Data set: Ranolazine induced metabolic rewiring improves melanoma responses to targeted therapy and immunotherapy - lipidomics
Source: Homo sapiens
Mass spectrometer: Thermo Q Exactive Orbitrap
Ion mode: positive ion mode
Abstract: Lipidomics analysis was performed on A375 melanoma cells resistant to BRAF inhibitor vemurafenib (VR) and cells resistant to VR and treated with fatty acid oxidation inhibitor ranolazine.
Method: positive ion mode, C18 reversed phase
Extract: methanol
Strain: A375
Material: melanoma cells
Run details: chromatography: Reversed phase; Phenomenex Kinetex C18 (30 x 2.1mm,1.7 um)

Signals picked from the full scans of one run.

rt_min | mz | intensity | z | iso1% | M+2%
0.50 | 293.1360 | 6.2e4 | - | - | -
0.50 | 369.1889 | 5.0e4 | - | - | -
0.50 | 427.2308 | 3.1e4 | - | - | -
0.50 | 241.0364 | 3.0e4 | - | - | -
0.52 | 128.1073 | 2.2e5 | - | - | -
0.52 | 173.0784 | 4.2e4 | - | - | -
0.52 | 168.1359 | 4.2e4 | - | - | -
0.52 | 181.1309 | 3.7e4 | - | - | -
0.52 | 313.1632 | 3.5e4 | - | - | -
0.52 | 348.0710 | 3.5e4 | - | - | -
0.52 | 367.2109 | 2.9e4 | - | - | -
0.52 | 283.2272 | 2.4e4 | - | - | -
0.54 | 156.1387 | 2.6e4 | - | - | -
0.54 | 145.0974 | 2.6e4 | - | - | -
0.54 | 307.8667 | 2.2e4 | - | - | -
0.56 | 130.0867 | 2.3e4 | - | - | -
0.56 | 146.1179 | 2.1e4 | - | - | -
0.58 | 313.2377 | 1.2e5 | - | - | -
0.58 | 188.1760 | 3.3e4 | - | - | -
0.58 | 353.2318 | 2.4e4 | - | - | -
0.60 | 187.0003 | 2.7e4 | - | - | -
0.63 | 421.3351 | 2.9e4 | - | - | -
0.63 | 167.0707 | 2.5e4 | - | - | -
0.65 | 521.2292 | 1.4e5 | 1 | 31 | -
0.65 | 172.0972 | 1.5e4 | - | - | -
0.67 | 369.8671 | 4.5e4 | - | - | -
0.67 | 158.1655 | 2.8e4 | - | - | -
0.67 | 480.2026 | 2.6e4 | - | - | -
0.67 | 398.8410 | 2.2e4 | - | - | -
0.69 | 249.9080 | 3.3e4 | - | - | -
0.69 | 227.2234 | 2.6e4 | - | - | -
0.69 | 132.1435 | 1.5e4 | - | - | -
0.69 | 218.9847 | 1.4e4 | - | - | -
0.71 | 165.0513 | 9.9e4 | - | - | -
0.71 | 483.9928 | 1.7e4 | - | - | -
0.71 | 325.2378 | 1.6e4 | - | - | -
0.73 | 502.8259 | 2.7e4 | - | - | -
0.73 | 230.1756 | 2.2e4 | - | - | -
0.73 | 347.8851 | 2.0e4 | - | - | -
0.73 | 489.8269 | 1.9e4 | - | - | -
0.73 | 454.8449 | 1.5e4 | - | - | -
0.73 | 157.1227 | 1.3e4 | - | - | -
0.76 | 182.0322 | 1.3e4 | - | - | -
0.78 | 1006.3536 | 5.3e4 | - | - | -
0.78 | 139.9882 | 1.9e4 | - | - | -
0.80 | 224.0632 | 4.0e4 | - | - | -
0.80 | 225.0433 | 3.9e4 | - | - | -
0.80 | 225.0609 | 2.2e4 | - | - | -
0.80 | 356.0768 | 2.2e4 | - | - | -
0.80 | 200.9971 | 1.7e4 | - | - | -
0.80 | 238.0156 | 1.7e4 | - | - | -
0.80 | 222.0555 | 1.6e4 | - | - | -
0.82 | 223.0641 | 2.6e5 | - | - | -
0.82 | 172.1528 | 1.4e4 | - | - | -
0.84 | 369.2630 | 1.9e4 | - | - | -
0.84 | 201.0631 | 1.6e4 | - | - | -
0.84 | 385.8412 | 1.5e4 | - | - | -
0.86 | 329.2692 | 5.0e4 | - | - | -
0.86 | 1032.3697 | 5.0e4 | - | - | -
0.86 | 158.0128 | 4.8e4 | - | - | -
0.86 | 367.2471 | 3.3e4 | - | - | -
0.86 | 142.0352 | 2.5e4 | - | - | -
0.86 | 184.1336 | 2.3e4 | - | - | -
0.86 | 334.8856 | 2.1e4 | - | - | -
0.86 | 452.3229 | 2.0e4 | - | - | -
0.86 | 199.0394 | 1.7e4 | - | - | -
0.86 | 202.1441 | 1.6e4 | - | - | -
0.86 | 174.1129 | 1.6e4 | - | - | -
0.86 | 425.2159 | 1.5e4 | - | - | -
0.86 | 209.1904 | 1.5e4 | - | - | -
0.86 | 257.1751 | 1.5e4 | - | - | -
0.86 | 133.1015 | 1.4e4 | - | - | -
0.86 | 376.3427 | 1.3e4 | - | - | -
0.86 | 297.1321 | 1.3e4 | - | - | -
0.89 | 327.2536 | 1.5e5 | - | - | -
0.89 | 221.1178 | 7.6e4 | - | - | -
0.89 | 294.2070 | 5.5e4 | - | - | -
0.89 | 199.0016 | 4.4e4 | - | - | -
0.89 | 203.1071 | 2.0e4 | - | - | -
0.89 | 229.1078 | 1.2e4 | - | - | -
0.93 | 345.2643 | 2.2e4 | - | - | -
0.93 | 214.2533 | 1.7e4 | - | - | -
0.95 | 361.2743 | 2.4e4 | - | - | -
0.95 | 161.0662 | 2.0e4 | - | - | -
0.95 | 167.0488 | 1.7e4 | - | - | -
0.97 | 464.2078 | 1.1e5 | 1 | 31 | -
0.97 | 241.0864 | 4.4e4 | - | - | -
0.97 | 156.1023 | 2.3e4 | - | - | -
0.97 | 134.1179 | 1.8e4 | - | - | -
0.99 | 447.1811 | 2.5e5 | 1 | 30 | -
0.99 | 181.0288 | 1.8e5 | - | - | -
0.99 | 534.2866 | 5.5e4 | 1 | 40 | -
0.99 | 177.0438 | 3.5e4 | - | - | -
0.99 | 152.0476 | 3.4e4 | - | - | -
0.99 | 186.0800 | 2.6e4 | - | - | -
0.99 | 625.2381 | 2.1e4 | - | - | -
0.99 | 182.1180 | 1.4e4 | - | - | -
1.02 | 372.3114 | 1.1e5 | - | - | -
1.02 | 316.2853 | 3.0e4 | - | - | -
1.02 | 272.2589 | 2.9e4 | - | - | -
1.02 | 200.0234 | 2.6e4 | - | - | -
1.02 | 202.0929 | 1.8e4 | - | - | -
1.02 | 554.1771 | 1.8e4 | - | - | -
1.02 | 404.2650 | 1.6e4 | - | - | -
1.04 | 254.2483 | 2.7e4 | - | - | -
1.04 | 234.1340 | 1.7e4 | - | - | -
1.04 | 127.0758 | 1.5e4 | - | - | -
1.04 | 383.3313 | 1.4e4 | - | - | -
1.06 | 362.2543 | 2.4e4 | - | - | -
1.06 | 388.2540 | 1.9e4 | - | - | -
1.06 | 218.0704 | 1.8e4 | - | - | -
1.06 | 377.1966 | 1.6e4 | - | - | -
1.08 | 140.0021 | 1.4e5 | - | - | -
1.08 | 572.4376 | 6.5e4 | - | - | -
1.08 | 236.1650 | 1.6e4 | - | - | -
1.10 | 528.4116 | 8.3e4 | - | - | -
1.10 | 362.2907 | 2.2e4 | - | - | -
1.12 | 484.3855 | 1.2e5 | - | - | -
1.12 | 468.3098 | 1.1e5 | - | - | -
1.12 | 501.2830 | 1.7e4 | - | - | -
1.12 | 419.2633 | 1.5e4 | - | - | -
1.12 | 219.1748 | 1.5e4 | - | - | -
1.15 | 184.0822 | 1.8e5 | 1 | 10 | -
1.15 | 440.3593 | 1.1e5 | - | - | -
1.15 | 396.3328 | 9.2e4 | - | - | -
1.15 | 398.3269 | 3.4e4 | - | - | -
1.15 | 500.2776 | 3.3e4 | - | - | -
1.15 | 251.1858 | 2.6e4 | - | - | -
1.15 | 240.2326 | 2.3e4 | - | - | -
1.15 | 249.1854 | 2.3e4 | - | - | -
1.15 | 274.2745 | 2.0e4 | - | - | -
1.15 | 355.2121 | 1.6e4 | - | - | -
1.15 | 573.3408 | 1.4e4 | - | - | -
1.17 | 200.0598 | 2.0e5 | - | - | -
1.17 | 280.2641 | 5.5e4 | - | - | -
1.17 | 298.2747 | 3.6e4 | - | - | -
1.17 | 559.3610 | 1.8e4 | - | - | -
1.17 | 363.2529 | 1.8e4 | - | - | -
1.17 | 210.1008 | 1.4e4 | - | - | -
1.19 | 335.2797 | 5.1e4 | - | - | -
1.19 | 190.0502 | 1.8e4 | - | - | -
1.21 | 524.2996 | 7.5e4 | - | - | -
1.21 | 345.1851 | 6.5e4 | 1 | 35 | -
1.21 | 452.3128 | 3.8e4 | - | - | -
1.21 | 231.2516 | 1.8e4 | - | - | -
1.23 | 494.3253 | 1.2e5 | 1 | 36 | -
1.23 | 297.2049 | 7.0e4 | - | - | -
1.23 | 257.2115 | 6.7e4 | - | - | -
1.23 | 452.2781 | 4.2e4 | 1 | 47 | -
1.23 | 260.1175 | 3.5e4 | - | - | -
1.23 | 154.1423 | 1.7e4 | - | - | -
1.25 | 268.2640 | 4.3e4 | - | - | -
1.25 | 304.3004 | 3.5e4 | - | - | -
1.25 | 188.1285 | 1.9e4 | - | - | -
1.25 | 537.3396 | 1.8e4 | - | - | -
1.25 | 476.2872 | 1.5e4 | - | - | -
1.28 | 328.2571 | 3.4e4 | - | - | -
1.28 | 206.0897 | 2.2e4 | - | - | -
1.28 | 157.1227 | 2.0e4 | - | - | -
1.28 | 210.1131 | 1.9e4 | - | - | -
1.28 | 262.1655 | 1.7e4 | - | - | -
1.28 | 327.2174 | 1.7e4 | - | - | -
1.30 | 520.3410 | 5.1e4 | - | - | -
1.30 | 244.1399 | 4.7e4 | - | - | -
1.30 | 678.4800 | 3.4e4 | - | - | -
1.30 | 176.1398 | 3.4e4 | - | - | -
1.30 | 722.5057 | 3.1e4 | - | - | -
1.30 | 225.2217 | 2.3e4 | - | - | -
1.30 | 309.2275 | 2.3e4 | - | - | -
1.30 | 479.3196 | 2.2e4 | - | - | -
1.30 | 371.2799 | 1.9e4 | - | - | -
1.30 | 181.1590 | 1.7e4 | - | - | -
1.32 | 390.2679 | 7.8e4 | - | - | -
1.32 | 634.4538 | 3.4e4 | - | - | -
1.32 | 199.9995 | 3.3e4 | - | - | -
1.32 | 326.2331 | 3.1e4 | - | - | -
1.32 | 226.1442 | 2.4e4 | - | - | -
1.32 | 211.0973 | 2.0e4 | - | - | -
1.32 | 192.0740 | 1.9e4 | - | - | -
1.32 | 173.0817 | 1.8e4 | - | - | -
1.32 | 207.1748 | 1.8e4 | - | - | -
1.32 | 353.2328 | 1.7e4 | - | - | -
1.34 | 526.2939 | 1.4e5 | 1 | 38 | -
1.34 | 313.1440 | 1.2e5 | 1 | 22 | -
1.34 | 590.4273 | 2.8e4 | - | - | -
1.34 | 223.2061 | 2.0e4 | - | - | -
1.34 | 351.2170 | 2.0e4 | - | - | -
1.34 | 381.2276 | 1.8e4 | - | - | -
1.36 | 502.2938 | 2.5e5 | - | - | -
1.36 | 466.3302 | 1.7e5 | 1 | 30 | -
1.36 | 230.2482 | 1.2e5 | - | - | -
1.36 | 332.3317 | 1.1e5 | 1 | 29 | -
1.36 | 318.3009 | 1.0e5 | - | - | -
1.36 | 297.0830 | 4.6e4 | - | - | -
1.36 | 460.2922 | 2.5e4 | - | - | -
1.36 | 447.3073 | 1.8e4 | - | - | -
1.36 | 219.1747 | 1.7e4 | - | - | -
1.38 | 395.2776 | 2.8e5 | 1 | 22 | -
1.38 | 357.3007 | 2.3e5 | 1 | 22 | -
1.38 | 339.2900 | 1.6e5 | 1 | 25 | -
1.38 | 265.2531 | 9.6e4 | 1 | 24 | -
1.38 | 253.2530 | 3.8e4 | - | - | -
1.38 | 546.4010 | 2.7e4 | - | - | -
1.38 | 404.2650 | 2.2e4 | - | - | -
1.38 | 210.0846 | 2.0e4 | - | - | -
1.38 | 153.0550 | 1.8e4 | - | - | -
1.38 | 192.1386 | 1.8e4 | - | - | -
1.38 | 180.1096 | 1.8e4 | - | - | -
1.41 | 390.3220 | 3.4e5 | 1 | 21 | -
1.41 | 431.3487 | 2.7e5 | 1 | 25 | -
1.41 | 281.2478 | 7.5e4 | - | - | -
1.41 | 397.2939 | 5.4e4 | - | - | -
1.41 | 411.2512 | 4.6e4 | - | - | -
1.41 | 298.3474 | 4.1e4 | - | - | -
1.41 | 375.3113 | 3.8e4 | - | - | -
1.41 | 508.3409 | 2.8e4 | - | - | -
1.41 | 327.0088 | 2.8e4 | - | - | -
1.41 | 245.2268 | 2.7e4 | - | - | -
1.41 | 371.3277 | 2.1e4 | - | - | -
1.41 | 420.2962 | 2.1e4 | - | - | -
1.41 | 185.1540 | 1.9e4 | - | - | -
1.41 | 358.2222 | 1.8e4 | - | - | -
1.43 | 400.3427 | 2.7e5 | 1 | 28 | -
1.43 | 528.3093 | 1.3e5 | - | - | -
1.43 | 219.0908 | 5.8e4 | - | - | -
1.43 | 644.4949 | 3.2e4 | - | - | -
1.43 | 247.2424 | 3.1e4 | - | - | -
1.43 | 270.2513 | 2.1e4 | - | - | -
1.43 | 467.2630 | 2.0e4 | - | - | -
1.45 | 322.2724 | 6.8e4 | - | - | -
1.45 | 403.2330 | 3.6e4 | - | - | -
1.45 | 254.1755 | 2.0e4 | - | - | -
1.45 | 210.1207 | 2.0e4 | - | - | -
1.45 | 210.1494 | 2.0e4 | - | - | -
1.45 | 385.2222 | 1.8e4 | - | - | -
1.45 | 234.1341 | 1.7e4 | - | - | -
1.47 | 599.3161 | 1.0e5 | 1 | 46 | -
1.47 | 203.1132 | 7.4e4 | - | - | -
1.47 | 556.4419 | 6.1e4 | - | - | -
1.47 | 235.2063 | 4.7e4 | - | - | -
1.47 | 600.4685 | 4.4e4 | - | - | -
1.47 | 223.0969 | 4.0e4 | - | - | -
1.47 | 267.1721 | 3.9e4 | - | - | -
1.47 | 432.2598 | 2.3e4 | - | - | -
1.47 | 458.3112 | 2.2e4 | - | - | -
1.47 | 158.0492 | 2.0e4 | - | - | -
1.47 | 225.1128 | 1.9e4 | - | - | -
1.47 | 175.1485 | 1.9e4 | - | - | -
1.47 | 190.0502 | 1.9e4 | - | - | -
1.47 | 577.3714 | 1.9e4 | - | - | -
1.47 | 369.1254 | 1.8e4 | - | - | -
1.47 | 133.1016 | 1.8e4 | - | - | -
1.47 | 353.1961 | 1.7e4 | - | - | -
1.49 | 315.1745 | 2.0e5 | 1 | 30 | -
1.49 | 583.3255 | 1.5e5 | - | - | -
1.49 | 518.3218 | 8.5e4 | - | - | -
1.49 | 601.3362 | 8.4e4 | - | - | -
1.49 | 512.4164 | 6.6e4 | - | - | -
1.49 | 159.0331 | 4.3e4 | - | - | -
1.49 | 199.1697 | 3.2e4 | - | - | -
1.49 | 397.3326 | 3.0e4 | - | - | -
1.49 | 342.3094 | 2.8e4 | - | - | -
1.49 | 277.2166 | 2.7e4 | - | - | -
1.49 | 446.2389 | 2.3e4 | - | - | -
1.49 | 202.1805 | 2.0e4 | - | - | -
1.49 | 177.0914 | 1.8e4 | - | - | -
1.49 | 229.1076 | 1.8e4 | - | - | -
1.51 | 284.3316 | 3.3e5 | 1 | 19 | -
1.51 | 526.3152 | 2.3e5 | 1 | 23 | -
1.51 | 341.2694 | 3.2e4 | - | - | -
1.51 | 270.1705 | 2.3e4 | - | - | -
1.51 | 152.0709 | 1.9e4 | - | - | -
1.51 | 272.1862 | 1.9e4 | - | - | -
1.51 | 164.1074 | 1.8e4 | - | - | -
1.54 | 302.3059 | 2.1e5 | - | - | -
1.54 | 468.3907 | 7.2e4 | - | - | -
1.54 | 424.3641 | 6.9e4 | - | - | -
1.54 | 374.2543 | 1.8e4 | - | - | -
1.54 | 154.1422 | 1.8e4 | - | - | -
1.54 | 395.3159 | 1.7e4 | - | - | -
1.56 | 313.2379 | 1.2e5 | - | - | -
1.56 | 476.3046 | 3.5e4 | - | - | -
1.56 | 444.2968 | 2.3e4 | - | - | -
1.58 | 299.2223 | 2.3e5 | 1 | 17 | -
1.58 | 326.3787 | 1.8e5 | 1 | 24 | -
1.58 | 263.2374 | 6.4e4 | - | - | -
1.58 | 258.2797 | 5.1e4 | - | - | -
1.58 | 363.3111 | 3.3e4 | - | - | -
1.58 | 321.2794 | 2.3e4 | - | - | -
1.60 | 285.2066 | 2.7e5 | - | - | -
1.60 | 434.3402 | 2.7e5 | 1 | 24 | -
1.60 | 480.3458 | 2.6e5 | 1 | 30 | -
1.60 | 677.3810 | 1.1e5 | - | - | -
1.60 | 301.2015 | 6.4e4 | - | - | -
1.60 | 399.2504 | 3.8e4 | - | - | -
1.60 | 327.2173 | 3.5e4 | - | - | -
1.60 | 313.2016 | 3.4e4 | - | - | -
1.60 | 658.5110 | 3.0e4 | - | - | -
1.60 | 283.1909 | 2.8e4 | - | - | -
1.60 | 191.1798 | 2.8e4 | - | - | -
1.60 | 448.2553 | 2.7e4 | - | - | -
1.60 | 307.2637 | 2.6e4 | - | - | -
1.60 | 485.3594 | 2.6e4 | - | - | -
1.60 | 211.1443 | 1.9e4 | - | - | -
1.62 | 482.3618 | 3.2e5 | - | - | -
1.62 | 271.1908 | 2.5e5 | - | - | -
1.62 | 427.2677 | 2.2e5 | 1 | 20 | 18
1.62 | 341.2093 | 1.1e5 | - | - | -
1.62 | 211.2061 | 7.6e4 | - | - | -
1.62 | 443.2410 | 6.7e4 | - | - | -
1.62 | 287.1858 | 6.5e4 | - | - | -
1.62 | 402.3587 | 5.6e4 | - | - | -
1.62 | 614.4843 | 5.2e4 | - | - | -
1.62 | 463.3386 | 5.2e4 | - | - | -
1.62 | 299.1859 | 4.8e4 | - | - | -
1.62 | 371.2800 | 4.3e4 | - | - | -
1.62 | 379.2457 | 3.7e4 | - | - | -
1.62 | 507.2925 | 3.4e4 | - | - | -
1.62 | 221.1541 | 3.1e4 | - | - | -
1.62 | 449.2500 | 3.1e4 | - | - | -
1.62 | 239.2009 | 3.1e4 | - | - | -
1.62 | 347.2178 | 3.0e4 | - | - | -
1.62 | 445.2331 | 2.9e4 | - | - | -
1.62 | 432.2965 | 2.7e4 | - | - | -
1.62 | 149.1328 | 2.7e4 | - | - | -
1.62 | 545.3093 | 2.5e4 | - | - | -
1.62 | 407.2774 | 2.5e4 | - | - | -
1.62 | 135.1171 | 2.5e4 | - | - | -
1.62 | 186.1129 | 2.4e4 | - | - | -
1.62 | 404.2651 | 2.4e4 | - | - | -
1.62 | 234.1493 | 2.4e4 | - | - | -
1.62 | 249.1490 | 2.3e4 | - | - | -
1.62 | 311.1478 | 2.3e4 | - | - | -
1.62 | 421.2916 | 2.2e4 | - | - | -
1.62 | 369.2643 | 2.2e4 | - | - | -
1.62 | 191.1434 | 2.1e4 | - | - | -
1.62 | 323.2951 | 2.1e4 | - | - | -
1.62 | 272.2589 | 2.1e4 | - | - | -
1.64 | 257.1751 | 1.8e5 | - | - | -
1.64 | 243.1596 | 1.3e5 | - | - | -
1.64 | 570.4579 | 7.2e4 | 1 | 38 | -
1.64 | 510.3570 | 7.1e4 | - | - | -
1.64 | 259.1546 | 3.9e4 | - | - | -
1.64 | 561.3404 | 2.6e4 | - | - | -
1.64 | 161.1328 | 2.6e4 | - | - | -
1.64 | 215.1646 | 2.5e4 | - | - | -
1.64 | 380.3377 | 2.4e4 | - | - | -
1.64 | 360.2385 | 2.4e4 | - | - | -
1.64 | 416.3014 | 2.4e4 | - | - | -
1.64 | 167.1434 | 2.3e4 | - | - | -
1.67 | 383.3164 | 9.3e4 | - | - | -
1.67 | 229.1438 | 9.2e4 | - | - | -
1.67 | 245.1388 | 3.6e4 | - | - | -
1.67 | 316.2125 | 2.7e4 | - | - | -
1.67 | 342.2281 | 1.9e4 | - | - | -
1.69 | 412.3906 | 1.5e5 | - | - | -
1.69 | 482.4062 | 1.0e5 | 1 | 28 | -
1.69 | 526.4321 | 9.0e4 | 1 | 30 | -
1.69 | 506.3617 | 5.9e4 | - | - | -
1.69 | 360.3630 | 4.7e4 | - | - | -
1.69 | 205.1228 | 2.4e4 | - | - | -
1.69 | 217.1956 | 2.1e4 | - | - | -
1.69 | 136.1124 | 2.0e4 | - | - | -
1.69 | 167.1546 | 2.0e4 | - | - | -
1.69 | 474.3435 | 1.9e4 | - | - | -
1.71 | 438.3798 | 9.9e4 | - | - | -
1.71 | 159.1172 | 3.0e4 | - | - | -
1.71 | 312.2984 | 2.3e4 | - | - | -
1.73 | 410.3749 | 7.5e4 | - | - | -
1.73 | 352.3215 | 7.5e4 | - | - | -
1.73 | 251.0472 | 4.8e4 | - | - | -
1.73 | 132.1438 | 3.5e4 | - | - | -
1.73 | 250.0868 | 3.3e4 | - | - | -
1.73 | 155.0706 | 3.0e4 | - | - | -
1.73 | 346.2230 | 2.4e4 | - | - | -
1.73 | 254.1756 | 2.2e4 | - | - | -
1.73 | 418.2795 | 2.1e4 | - | - | -
1.73 | 142.1230 | 2.0e4 | - | - | -
1.73 | 242.1392 | 1.9e4 | - | - | -
1.75 | 485.2903 | 1.6e5 | - | - | -
1.75 | 464.3148 | 1.2e5 | - | - | -
1.75 | 502.3180 | 8.6e4 | - | - | -
1.75 | 628.5011 | 4.2e4 | - | - | -
1.75 | 394.3538 | 4.1e4 | - | - | -
1.75 | 265.2167 | 3.3e4 | - | - | -
1.75 | 152.1073 | 3.2e4 | - | - | -
1.75 | 224.1286 | 2.8e4 | - | - | -
1.75 | 377.3267 | 2.6e4 | - | - | -
1.75 | 151.0757 | 2.5e4 | - | - | -
1.75 | 163.1484 | 2.4e4 | - | - | -
1.75 | 416.2652 | 2.3e4 | - | - | -
1.75 | 672.5252 | 2.3e4 | - | - | -
1.75 | 177.0914 | 2.2e4 | - | - | -
1.75 | 246.1704 | 2.0e4 | - | - | -
1.75 | 329.1963 | 1.9e4 | - | - | -
1.77 | 299.2587 | 1.6e5 | - | - | -
1.77 | 339.2515 | 1.4e5 | - | - | -
1.77 | 584.4733 | 6.3e4 | - | - | -
1.77 | 147.1576 | 4.5e4 | - | - | -
1.77 | 132.1429 | 3.5e4 | - | - | -
